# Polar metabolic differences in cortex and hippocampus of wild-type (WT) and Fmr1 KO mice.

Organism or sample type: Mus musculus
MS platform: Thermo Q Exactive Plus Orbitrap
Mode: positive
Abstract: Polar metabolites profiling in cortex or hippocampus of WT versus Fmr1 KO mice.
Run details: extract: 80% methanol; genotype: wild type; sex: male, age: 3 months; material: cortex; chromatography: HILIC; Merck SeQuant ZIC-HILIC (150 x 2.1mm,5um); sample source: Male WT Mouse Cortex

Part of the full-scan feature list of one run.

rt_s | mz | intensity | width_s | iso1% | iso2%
558 | 126.103 | 2.9e6 | 19 | 7 | -
558 | 192.032 | 1.9e6 | 25 | - | -
558 | 325.043 | 9.1e5 | 19 | - | -
558 | 608.089 | 7.9e5 | 21 | 19 | -
560 | 118.086 | 6.6e6 | 57 | - | -
560 | 109.076 | 1.5e6 | 19 | 7 | -
561 | 113.108 | 2.1e6 | 140 | - | -
562 | 146.027 | 1.0e6 | 25 | - | -
564 | 213.098 | 9.1e5 | 133 | 11 | -
565 | 277.139 | 1.9e6 | 17 | 12 | -
570 | 215.154 | 1.4e6 | 6 | - | -
570 | 185.111 | 1.3e6 | 6 | - | -
570 | 231.097 | 7.9e5 | 23 | 11 | -
571 | 212.095 | 1.1e7 | 131 | - | -
574 | 137.046 | 2.8e6 | 22 | 6 | -
574 | 349.054 | 2.3e6 | 22 | 12 | -
575 | 283.045 | 2.0e6 | 19 | 5 | -
577 | 142.026 | 1.2e7 | 20 | 2 | 1
584 | 233.149 | 1.5e6 | 27 | - | -
586 | 144.982 | 7.9e5 | 17 | - | -
590 | 104.107 | 7.9e6 | 6 | - | -
593 | 104.107 | 3.5e7 | 4 | - | -
593 | 233.113 | 2.3e6 | 22 | 10 | -
593 | 621.318 | 7.9e5 | 53 | - | -
594 | 324.059 | 1.2e6 | 24 | 10 | -
594 | 223.075 | 1.0e6 | 19 | 9 | -
597 | 104.107 | 1.4e8 | 7 | - | -
597 | 132.077 | 1.7e7 | 4 | 4 | -
597 | 258.110 | 1.1e6 | 4 | - | -
599 | 437.133 | 9.3e5 | 23 | 17 | -
599 | 447.067 | 9.3e5 | 19 | 15 | -
600 | 260.197 | 1.2e6 | 19 | 13 | -
601 | 104.103 | 9.9e5 | 19 | - | -
601 | 621.193 | 8.1e5 | 34 | 66 | -
603 | 508.003 | 1.3e6 | 24 | 13 | -
604 | 132.077 | 1.0e7 | 6 | - | -
604 | 709.791 | 1.1e6 | 42 | - | -
604 | 621.443 | 9.3e5 | 47 | - | -
604 | 316.079 | 8.1e5 | 16 | - | -
606 | 203.052 | 1.8e6 | 13 | - | -
606 | 710.077 | 1.2e6 | 46 | - | -
606 | 710.220 | 1.2e6 | 37 | - | -
606 | 205.155 | 1.2e6 | 16 | 10 | -
607 | 359.085 | 1.7e6 | 16 | 9 | -
607 | 405.009 | 1.5e6 | 21 | 15 | -
608 | 104.107 | 2.2e8 | 17 | 0 | -
608 | 105.111 | 1.3e7 | 21 | 2 | -
611 | 148.060 | 6.4e6 | 10 | - | -
614 | 327.080 | 3.4e6 | 26 | 13 | -
614 | 343.053 | 9.1e5 | 27 | - | -
614 | 291.130 | 7.1e5 | 16 | - | -
619 | 364.065 | 1.0e7 | 20 | 10 | 2
620 | 152.057 | 2.7e6 | 22 | 6 | -
621 | 709.934 | 1.3e6 | 46 | - | -
623 | 305.098 | 1.7e7 | 22 | 12 | 2
623 | 148.060 | 1.1e7 | 19 | 6 | -
623 | 350.155 | 7.7e6 | 22 | 14 | 2
623 | 287.087 | 8.1e5 | 23 | - | -
624 | 631.170 | 1.2e6 | 20 | 26 | 8
627 | 175.144 | 1.2e6 | 20 | - | -
629 | 277.103 | 6.5e6 | 23 | 11 | 1
629 | 366.150 | 1.8e6 | 19 | 14 | -
630 | 242.642 | 8.2e5 | 22 | 25 | -
639 | 203.150 | 1.6e6 | 20 | 10 | -
642 | 261.037 | 1.1e6 | 30 | - | -
643 | 118.086 | 6.5e6 | 100 | 5 | -
643 | 157.079 | 1.9e6 | 9 | - | -
643 | 155.154 | 1.2e6 | 9 | 10 | -
643 | 111.092 | 1.1e6 | 135 | 6 | -
643 | 215.154 | 9.2e5 | 6 | - | -
643 | 355.019 | 9.1e5 | 19 | 8 | -
643 | 185.111 | 8.7e5 | 9 | - | -
643 | 86.097 | 6.6e5 | 6 | - | -
650 | 613.159 | 7.6e6 | 19 | 25 | 9
650 | 307.083 | 3.7e6 | 19 | 21 | -
650 | 635.141 | 7.3e5 | 20 | 26 | -
665 | 444.031 | 2.7e6 | 22 | 12 | 3
672 | 988.349 | 8.8e5 | 20 | 18 | -
672 | 933.553 | 8.7e5 | 26 | - | -
672 | 884.578 | 7.8e5 | 25 | - | -
675 | 933.776 | 2.0e6 | 23 | - | -
675 | 933.720 | 1.9e6 | 26 | - | -
675 | 215.016 | 1.1e6 | 19 | 7 | -
677 | 988.703 | 2.3e6 | 23 | - | -
677 | 933.609 | 1.5e6 | 23 | 93 | -
677 | 884.736 | 9.4e5 | 20 | - | -
677 | 934.054 | 8.9e5 | 22 | - | -
678 | 988.762 | 2.1e6 | 23 | - | -
678 | 988.644 | 2.0e6 | 26 | 10 | 6
678 | 933.887 | 1.9e6 | 20 | 16 | -
678 | 988.526 | 1.9e6 | 22 | - | -
678 | 988.467 | 1.6e6 | 22 | - | -
678 | 988.408 | 1.3e6 | 26 | - | -
678 | 988.879 | 1.2e6 | 23 | 21 | 16
678 | 884.683 | 1.2e6 | 20 | - | -
678 | 884.630 | 9.6e5 | 22 | - | -
680 | 988.585 | 2.2e6 | 23 | - | -
680 | 988.820 | 1.9e6 | 22 | 14 | 7
680 | 884.525 | 7.8e5 | 20 | - | -
680 | 933.498 | 7.3e5 | 20 | 261 | -
